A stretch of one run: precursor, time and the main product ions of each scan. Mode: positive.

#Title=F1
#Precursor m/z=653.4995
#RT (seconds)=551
113.077=5
141.109=7
209.119=9
272.201=9
291.214=7
305.238=7
309.282=6
313.167=6
313.198=17
314.202=6
337.103=100
338.106=26
339.102=8
343.223=6
361.237=13
362.242=11
365.128=6
371.240=8
372.240=7
379.240=12
603.529=8
617.464=8
639.562=6
649.547=6
651.447=6
651.480=9
651.543=15
653.497=62
//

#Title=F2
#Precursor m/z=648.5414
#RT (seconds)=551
95.083=5
113.069=5
115.074=6
117.091=10
173.159=6
175.130=12
176.130=10
215.137=6
233.171=8
255.233=8
273.179=6
283.262=7
330.740=6
337.104=100
338.106=24
361.232=21
379.249=8
379.751=6
439.378=6
631.522=14
632.523=8
644.189=6
645.482=10
646.476=7
646.516=9
646.568=12
646.603=6
648.547=20
//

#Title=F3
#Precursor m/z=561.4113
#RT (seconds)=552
125.059=6
130.062=6
167.100=6
170.959=6
209.119=6
218.145=6
223.103=7
242.928=6
243.213=7
251.118=6
252.228=6
253.249=6
263.228=8
263.255=11
267.173=6
277.279=7
280.263=12
283.140=6
298.267=10
325.294=9
365.148=7
396.380=6
523.414=10
526.459=6
543.496=6
544.511=6
559.394=18
561.412=100
//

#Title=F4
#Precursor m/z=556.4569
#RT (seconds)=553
101.053=7
105.031=6
107.963=11
135.077=6
136.119=6
139.069=6
149.098=7
157.125=7
163.112=6
167.103=6
169.190=6
175.106=6
191.107=6
193.121=15
197.117=6
209.116=24
210.115=9
231.126=7
232.134=6
253.240=6
254.145=8
355.296=6
361.291=7
521.418=100
522.425=12
523.425=8
539.426=15
554.417=12
//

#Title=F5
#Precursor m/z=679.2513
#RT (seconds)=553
95.048=3
109.102=4
112.086=5
119.085=3
152.116=3
173.149=4
237.147=3
272.198=4
283.261=35
283.307=3
284.262=10
285.263=4
337.102=49
338.105=10
365.135=100
366.139=27
367.137=4
377.236=5
395.363=3
417.185=3
477.372=7
527.422=3
663.455=3
675.473=7
676.518=4
676.606=20
677.508=4
677.615=8
//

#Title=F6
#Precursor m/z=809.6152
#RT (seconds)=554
115.109=11
133.086=11
159.143=8
173.152=31
177.112=7
201.116=8
214.155=7
232.214=7
237.143=7
250.192=8
279.153=8
283.265=40
284.264=10
291.209=12
313.274=7
349.270=7
365.127=14
378.199=8
445.300=8
737.519=7
790.593=8
805.605=10
806.112=7
806.672=12
807.595=10
807.677=8
808.069=12
809.608=100
//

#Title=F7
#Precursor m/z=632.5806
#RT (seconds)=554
119.087=7
165.922=5
189.090=5
198.225=5
214.158=7
215.142=10
227.124=7
228.126=6
235.136=5
253.195=5
283.261=100
284.265=26
285.275=11
286.263=5
345.200=5
358.207=5
368.198=5
377.326=6
397.390=5
413.374=5
433.343=14
434.357=7
483.357=7
498.436=6
615.549=14
629.460=10
630.472=8
632.584=32
//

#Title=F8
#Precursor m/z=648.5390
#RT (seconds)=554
117.090=7
135.126=7
193.158=6
233.176=10
239.142=6
255.243=6
284.255=6
297.283=6
307.152=6
312.290=6
323.290=20
337.102=100
338.106=19
349.891=6
361.235=9
369.297=7
377.227=9
379.247=12
391.259=6
441.379=6
471.400=6
593.524=9
613.456=6
631.525=8
632.514=8
645.465=11
646.481=9
646.552=8
//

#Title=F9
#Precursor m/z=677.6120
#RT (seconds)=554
133.103=6
149.054=4
189.123=4
219.079=3
233.077=3
269.710=3
283.261=59
284.265=15
285.271=3
298.161=3
309.279=4
337.103=48
338.105=12
339.111=3
361.235=5
365.134=100
365.186=4
366.138=19
367.146=4
379.241=3
477.374=5
658.569=3
659.577=4
663.456=3
672.494=3
675.508=10
676.019=3
677.610=20
//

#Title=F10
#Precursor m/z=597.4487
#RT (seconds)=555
97.086=5
131.088=4
133.099=4
143.086=6
147.116=4
155.110=4
157.100=6
175.091=4
183.104=4
189.161=4
197.110=6
221.120=4
293.171=7
307.136=4
309.273=4
310.273=5
358.195=4
410.351=4
411.361=100
412.364=45
413.364=5
423.377=5
561.511=5
594.515=6
595.376=4
595.463=5
595.500=4
597.452=9
//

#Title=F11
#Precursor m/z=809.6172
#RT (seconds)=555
101.061=6
107.085=7
117.088=6
173.113=6
173.149=16
175.134=6
197.137=6
227.197=7
231.196=9
232.199=11
233.173=10
272.194=7
283.260=55
284.265=17
305.202=7
310.273=6
311.217=9
347.177=6
365.136=7
387.265=9
487.195=6
626.042=6
729.499=7
805.694=8
806.632=9
806.691=12
807.583=12
809.610=100
//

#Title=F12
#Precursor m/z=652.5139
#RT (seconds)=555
111.080=7
133.100=8
139.074=5
145.086=5
151.078=5
153.093=5
173.151=7
209.112=11
233.165=5
251.127=5
267.161=8
283.260=6
297.167=15
298.171=9
309.206=6
337.102=100
338.104=17
340.109=6
340.248=6
361.234=34
362.238=11
379.247=17
380.248=6
401.217=6
411.358=40
412.366=6
649.550=11
652.517=18
//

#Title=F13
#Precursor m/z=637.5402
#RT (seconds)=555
93.073=9
117.087=8
125.095=10
129.066=9
131.085=9
141.112=9
149.093=13
155.105=16
161.091=9
179.142=10
183.099=9
216.141=9
233.177=9
269.707=9
283.253=8
283.306=9
285.261=9
287.209=10
325.827=9
343.221=9
351.249=12
411.359=21
429.356=9
600.477=9
605.495=13
635.448=22
635.508=17
637.534=100
//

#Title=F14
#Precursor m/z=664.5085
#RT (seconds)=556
102.100=7
115.111=12
123.944=7
173.152=18
173.196=7
175.132=11
185.125=7
224.143=7
231.194=9
233.175=7
272.196=7
309.279=7
312.291=7
365.134=19
405.216=9
411.363=10
418.283=7
655.993=18
656.501=17
661.469=16
661.539=20
661.610=12
661.803=7
661.839=10
662.174=17
662.468=24
662.512=8
664.507=100
//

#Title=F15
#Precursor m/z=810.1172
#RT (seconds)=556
93.068=8
113.062=8
137.111=8
163.115=8
173.152=22
175.132=17
231.197=8
281.233=8
283.259=43
284.269=7
291.213=8
310.283=13
337.103=9
362.929=7
365.134=13
369.249=7
425.293=7
505.407=8
543.394=7
615.447=7
639.495=7
753.544=8
801.614=10
805.586=9
806.573=11
807.572=12
808.594=15
810.114=100
//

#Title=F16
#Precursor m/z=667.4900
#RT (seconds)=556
147.136=8
173.151=22
182.094=8
233.173=9
260.245=10
271.123=9
285.178=8
319.250=8
328.261=10
337.236=9
359.221=14
365.134=10
387.238=13
424.367=12
514.368=8
556.730=10
651.490=15
655.999=41
656.498=21
658.479=15
663.467=17
663.502=9
663.557=18
664.509=100
665.008=90
665.135=9
665.518=88
667.487=88
//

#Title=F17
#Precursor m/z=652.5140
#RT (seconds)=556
109.064=5
115.110=4
117.094=6
133.101=7
151.113=4
199.141=4
231.197=4
284.264=6
298.728=4
307.251=6
309.164=4
313.160=5
321.241=5
323.282=5
334.824=4
337.103=100
338.108=15
344.224=8
361.238=12
379.246=9
380.253=4
405.316=4
411.360=44
412.362=12
448.357=4
619.492=9
649.470=4
652.516=5
//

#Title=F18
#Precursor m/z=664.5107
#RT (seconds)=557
115.112=7
117.090=9
173.151=13
221.144=4
231.194=8
233.180=5
270.727=4
293.172=4
309.274=4
327.753=4
341.217=4
356.778=5
365.126=5
429.265=5
623.473=4
655.992=15
656.496=10
657.001=5
657.794=4
658.472=5
661.469=11
661.986=4
662.159=4
662.472=8
662.518=9
662.953=6
664.510=100
//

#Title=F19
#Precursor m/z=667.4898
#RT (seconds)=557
115.076=6
115.112=6
117.095=4
173.152=12
175.131=6
231.194=6
233.175=6
270.223=5
283.262=5
298.740=8
301.217=5
321.206=5
369.226=4
371.240=4
387.285=4
395.367=4
409.304=5
443.307=4
633.499=6
655.998=16
656.499=11
656.999=7
658.473=9
664.512=100
665.010=57
665.114=5
665.514=34
667.489=65
//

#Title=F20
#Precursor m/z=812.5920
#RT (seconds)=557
101.059=5
115.075=5
115.111=18
116.116=13
117.091=16
171.065=5
173.151=22
174.154=6
175.130=8
231.193=22
233.177=11
283.260=11
284.264=9
328.253=6
337.160=5
365.133=11
366.131=6
387.276=5
499.331=7
539.421=6
746.604=5
795.528=5
808.692=8
809.097=7
809.616=64
810.118=100
810.615=46
812.595=75
//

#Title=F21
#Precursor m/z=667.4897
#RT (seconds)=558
115.070=5
115.109=11
117.091=6
173.153=18
174.159=6
231.194=5
233.172=8
261.204=4
269.721=7
327.754=4
371.232=4
425.400=4
503.355=4
655.994=16
656.497=15
656.999=10
657.496=4
658.479=7
658.972=5
663.557=8
664.510=74
665.012=100
665.512=51
665.570=11
667.489=83
//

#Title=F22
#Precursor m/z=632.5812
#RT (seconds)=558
109.098=3
111.115=3
122.098=3
159.112=4
184.209=3
199.124=3
207.137=3
232.116=4
243.943=3
283.261=100
283.305=3
284.265=25
300.269=3
337.106=4
342.258=5
347.277=4
357.222=8
365.141=3
412.375=3
426.376=5
433.348=11
434.353=5
470.330=3
591.381=3
595.458=5
615.542=10
629.452=4
632.581=36
//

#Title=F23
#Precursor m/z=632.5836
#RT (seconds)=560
95.085=4
101.063=4
121.098=4
129.057=5
133.107=4
135.073=4
144.137=4
179.102=4
189.112=4
213.106=4
243.176=4
283.261=100
283.306=5
284.265=26
313.197=4
317.200=4
325.260=4
327.289=5
341.268=7
357.220=4
361.242=4
433.347=8
464.373=5
576.449=4
601.484=4
615.556=8
630.475=7
632.581=26
//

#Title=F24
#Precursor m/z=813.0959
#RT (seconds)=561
115.077=8
115.112=21
117.090=13
157.120=5
173.153=24
214.148=7
231.193=7
283.265=11
284.256=7
337.103=12
365.125=8
369.258=6
407.293=7
429.282=7
499.339=21
500.349=6
561.377=6
647.556=5
654.536=5
680.945=6
794.639=6
801.598=10
809.612=64
810.115=93
810.618=100
811.113=20
811.328=5
813.095=60
//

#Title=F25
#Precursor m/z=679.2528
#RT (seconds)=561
105.067=4
159.077=3
183.211=3
227.195=3
231.201=3
269.723=3
270.217=3
283.260=30
284.265=14
297.159=5
323.288=4
337.103=44
338.106=12
339.105=4
365.135=100
366.139=27
367.137=9
377.224=4
379.254=8
393.227=4
644.436=3
664.457=3
675.511=4
676.450=3
676.610=16
677.456=5
677.524=6
677.605=14
//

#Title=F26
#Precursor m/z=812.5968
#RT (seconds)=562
115.111=11
117.090=11
157.118=5
173.152=23
175.129=4
231.194=7
233.174=9
234.169=5
283.261=25
289.229=4
291.215=7
337.107=4
339.119=4
365.129=5
387.268=4
430.277=4
499.338=7
500.342=7
801.096=4
801.603=5
808.681=7
809.614=97
810.115=100
810.616=67
812.593=67
//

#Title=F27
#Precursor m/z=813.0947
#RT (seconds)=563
115.112=11
117.091=15
157.122=5
173.152=23
174.153=6
227.128=5
228.126=5
231.193=12
232.198=6
233.171=7
269.718=9
283.261=18
284.263=11
289.235=12
311.214=5
365.141=5
429.285=7
601.427=5
643.416=5
801.609=8
804.097=8
807.610=5
809.612=90
810.115=100
810.616=69
811.115=30
813.093=73
//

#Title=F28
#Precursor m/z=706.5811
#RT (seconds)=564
81.894=3
141.114=3
233.175=3
234.168=4
245.161=3
305.873=3
309.278=6
310.282=6
311.292=3
323.293=13
365.134=100
366.138=42
367.140=3
368.145=5
411.362=3
429.277=3
478.680=3
643.445=3
663.462=4
664.445=3
702.621=3
703.491=4
703.569=4
703.633=6
704.545=4
704.631=8
705.027=3
706.590=11
//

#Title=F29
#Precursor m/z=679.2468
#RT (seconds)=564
167.109=2
173.153=3
233.150=2
243.099=3
255.229=3
267.121=2
283.262=26
284.265=6
309.277=3
312.300=2
337.102=59
338.105=10
359.943=2
363.245=2
364.249=3
365.135=100
366.137=27
367.139=4
379.244=2
389.261=3
675.476=3
675.512=3
676.174=3
676.514=2
676.610=14
677.514=6
677.532=6
677.608=10
//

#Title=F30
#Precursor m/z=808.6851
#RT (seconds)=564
115.074=17
115.110=46
116.118=15
117.089=20
173.151=100
174.162=16
175.130=15
214.158=19
231.195=33
233.174=39
241.195=26
243.174=20
269.718=30
270.219=15
283.261=94
284.263=14
289.229=19
298.734=19
299.242=16
327.759=17
347.275=18
348.293=13
349.256=20
543.399=13
737.509=13
801.612=25
803.584=15
808.683=54
//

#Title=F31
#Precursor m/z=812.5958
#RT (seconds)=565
115.111=9
116.111=2
117.090=6
173.152=12
174.156=3
175.134=4
231.195=4
233.171=4
241.213=2
283.260=9
284.268=3
289.242=3
313.198=3
347.278=3
365.134=5
801.107=3
804.074=2
808.688=8
809.521=3
809.616=64
809.690=5
809.960=2
810.115=100
810.615=52
812.594=77
//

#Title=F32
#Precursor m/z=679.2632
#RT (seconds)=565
100.085=3
117.091=2
163.109=2
189.149=2
201.122=2
204.158=2
214.152=2
230.145=2
233.167=3
269.730=3
283.262=17
284.266=5
297.165=2
310.735=2
327.762=2
337.103=46
338.106=13
365.134=100
366.138=28
367.139=4
368.129=3
477.366=3
675.484=4
676.377=3
676.609=15
677.434=3
677.502=6
677.607=9
//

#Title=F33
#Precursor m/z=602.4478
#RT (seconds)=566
109.065=13
121.105=13
153.094=16
184.887=13
189.109=15
205.210=15
226.154=13
226.947=15
232.191=13
254.224=14
261.109=23
282.251=14
311.208=15
317.170=70
318.173=32
319.190=26
327.195=14
353.754=14
365.132=64
387.312=16
397.382=19
411.355=18
468.435=13
493.332=15
583.447=18
598.947=13
599.431=22
602.447=100
//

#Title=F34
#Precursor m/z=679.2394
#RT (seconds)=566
121.072=3
173.154=5
195.141=3
213.165=5
226.950=5
239.144=3
283.230=3
283.260=23
284.260=5
285.261=5
327.760=3
336.215=3
337.101=69
338.104=13
339.108=9
340.118=3
361.237=5
365.134=100
366.135=39
367.141=7
379.247=3
380.969=4
387.265=3
676.607=9
677.411=3
677.478=4
677.558=3
677.611=7
//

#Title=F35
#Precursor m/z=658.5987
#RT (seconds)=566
99.041=5
105.074=5
111.086=6
173.097=5
195.099=6
195.124=6
209.185=6
255.232=10
265.198=7
283.261=10
293.210=6
309.278=100
309.363=6
310.278=15
311.289=11
319.225=5
320.138=5
358.259=6
376.994=5
401.231=13
411.357=7
459.369=23
621.467=6
655.490=7
655.535=7
655.959=6
656.498=10
658.595=35
//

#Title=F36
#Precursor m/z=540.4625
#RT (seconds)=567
95.085=2
99.043=8
105.067=4
107.085=2
113.059=7
113.132=2
125.059=4
129.053=6
133.099=12
165.124=2
175.109=15
176.117=4
193.122=21
194.125=7
211.131=100
212.135=14
213.138=3
233.174=2
250.253=3
251.266=2
265.174=3
275.197=2
299.289=3
493.495=2
504.475=5
505.427=3
522.484=2
523.487=4
//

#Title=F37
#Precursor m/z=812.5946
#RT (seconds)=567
115.109=9
117.090=9
173.154=18
175.135=7
233.170=4
269.722=4
279.233=4
283.263=19
284.265=10
298.731=5
327.289=5
365.131=6
369.259=6
388.279=4
646.514=5
748.569=4
801.075=5
804.073=4
807.427=4
808.608=4
808.684=6
809.614=90
809.688=10
809.839=4
810.025=4
810.116=100
810.616=63
812.592=95
//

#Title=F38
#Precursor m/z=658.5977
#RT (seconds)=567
133.107=9
135.115=7
137.096=7
141.115=6
177.109=7
232.110=7
248.250=8
267.159=8
279.163=8
283.255=9
307.264=10
309.278=100
310.280=23
311.292=9
317.129=6
335.220=7
361.233=8
385.230=6
401.227=30
402.241=16
403.231=12
459.369=14
521.435=7
638.480=8
641.560=18
642.578=6
656.487=17
658.595=59
//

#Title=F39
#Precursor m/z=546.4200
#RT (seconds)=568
125.095=18
129.069=25
172.084=18
183.064=22
189.095=25
199.171=14
203.120=18
220.140=18
233.114=74
234.113=43
243.176=21
261.147=14
262.147=20
273.214=22
279.070=18
283.253=14
288.254=18
366.251=19
527.383=14
528.395=18
529.470=17
530.422=17
543.402=17
544.508=12
546.420=100
//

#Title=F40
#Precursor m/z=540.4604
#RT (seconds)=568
99.046=10
107.044=4
113.055=5
117.084=4
119.083=5
129.060=4
129.985=5
133.083=5
133.099=11
149.093=5
151.115=4
173.152=6
175.112=10
176.116=5
181.121=7
193.122=26
194.124=9
195.133=7
209.122=5
211.131=100
212.138=22
213.132=5
250.248=5
268.230=5
282.265=6
297.324=5
522.480=6
538.522=6
//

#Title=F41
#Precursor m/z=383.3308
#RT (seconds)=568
107.046=7
109.100=8
125.131=7
141.159=8
163.109=8
191.176=9
197.135=9
333.254=7
358.056=8
381.111=6
381.123=6
381.260=13
383.330=100
//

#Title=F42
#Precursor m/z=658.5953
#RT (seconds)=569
91.053=6
123.113=10
145.098=9
167.106=6
201.161=6
227.163=6
255.229=13
256.240=6
267.163=6
283.261=10
284.282=6
291.216=6
301.718=6
309.277=100
310.278=33
347.279=9
378.242=6
401.228=12
402.228=9
403.245=6
459.354=9
461.370=7
625.477=11
642.585=6
648.972=7
651.972=6
656.511=12
658.600=37
//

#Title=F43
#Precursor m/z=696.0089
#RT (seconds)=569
115.110=32
117.087=13
121.062=9
173.153=12
255.233=12
283.262=24
309.278=43
347.279=13
359.257=10
364.253=10
381.112=17
383.803=9
384.376=8
395.239=11
448.437=9
529.241=9
631.503=12
685.018=11
686.043=13
692.510=10
692.596=12
693.415=11
693.528=98
693.879=11
694.030=100
694.190=11
694.421=9
696.005=86
//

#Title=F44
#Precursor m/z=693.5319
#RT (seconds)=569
115.109=8
117.089=13
173.153=13
175.132=7
222.142=6
233.171=9
234.172=8
239.236=6
255.229=18
283.263=17
289.227=7
298.734=8
309.281=13
327.758=7
359.221=6
395.242=7
396.237=7
446.326=8
506.355=7
641.467=6
685.012=13
690.529=8
691.375=7
691.506=12
691.641=6
693.534=100
//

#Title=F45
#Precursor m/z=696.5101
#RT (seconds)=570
115.109=12
117.088=7
125.094=6
157.116=5
173.151=19
186.121=4
217.177=6
231.190=6
255.233=7
281.247=8
283.264=5
293.210=4
309.274=11
310.281=6
381.107=4
430.293=4
603.402=5
679.453=5
685.023=10
685.507=8
687.496=5
692.506=5
692.606=5
693.529=60
694.033=100
694.532=39
694.918=5
696.510=74
//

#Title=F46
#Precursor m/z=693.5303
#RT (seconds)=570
115.109=8
117.091=6
173.152=11
174.153=4
189.123=3
189.152=3
209.116=3
232.197=3
233.169=4
255.228=8
281.244=6
289.235=4
291.218=6
298.737=4
309.279=4
310.276=3
349.259=3
365.133=4
395.246=3
423.352=3
601.430=3
685.018=5
685.513=5
686.023=3
687.990=3
690.526=4
691.516=6
693.529=100
//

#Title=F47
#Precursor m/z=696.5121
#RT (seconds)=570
97.102=6
115.111=12
117.088=9
133.081=9
173.151=18
175.124=5
231.195=8
232.196=4
251.193=4
283.262=9
309.276=13
361.233=4
363.255=4
371.236=4
381.109=5
485.358=6
685.015=14
685.516=10
687.992=4
693.024=8
693.530=80
693.704=4
693.846=5
694.032=100
694.184=4
694.534=46
696.509=78
//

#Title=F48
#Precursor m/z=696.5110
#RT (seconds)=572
115.110=12
117.090=5
159.137=5
173.152=10
174.158=4
233.174=5
255.230=5
269.720=4
272.196=3
281.244=8
298.739=4
301.714=3
309.278=7
369.262=4
381.110=4
415.206=3
685.016=9
685.526=5
686.019=8
687.012=3
687.489=6
692.530=3
692.602=3
693.530=100
693.873=5
694.031=88
694.532=48
696.510=85
//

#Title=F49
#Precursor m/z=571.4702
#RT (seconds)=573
95.088=10
131.082=8
149.100=8
149.132=7
151.154=10
165.167=8
203.182=9
208.111=9
211.122=9
229.109=9
230.169=9
235.139=7
243.179=8
261.106=9
279.222=9
299.253=7
309.274=8
311.293=7
394.355=9
407.352=8
411.360=100
412.363=42
413.368=10
434.150=9
496.383=9
517.253=9
537.444=10
553.429=13
//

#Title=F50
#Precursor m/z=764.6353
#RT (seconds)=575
107.082=11
109.104=17
173.148=10
175.129=15
181.125=12
205.105=10
209.118=14
233.180=15
245.118=10
249.015=10
281.225=10
283.261=100
284.263=30
291.208=13
307.262=23
309.273=13
315.280=10
372.230=10
422.297=10
485.293=13
640.430=10
678.582=10
690.290=10
747.603=23
748.582=11
761.559=15
761.599=21
762.642=39
//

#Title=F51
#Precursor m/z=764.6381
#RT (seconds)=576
125.133=11
175.130=15
233.174=44
267.163=11
271.202=10
278.738=11
279.183=10
281.136=11
283.263=100
284.267=41
307.260=24
315.280=10
323.292=14
325.170=10
363.267=10
425.314=12
465.368=12
470.322=10
487.311=15
727.585=11
728.624=13
747.586=13
748.598=10
761.236=11
761.552=20
761.664=11
762.063=10
762.646=42
//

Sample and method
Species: Homo sapiens
Instrument: maXis
Study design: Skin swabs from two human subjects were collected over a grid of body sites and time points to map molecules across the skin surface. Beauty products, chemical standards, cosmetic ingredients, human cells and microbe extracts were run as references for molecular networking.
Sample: material: skin swab
Study: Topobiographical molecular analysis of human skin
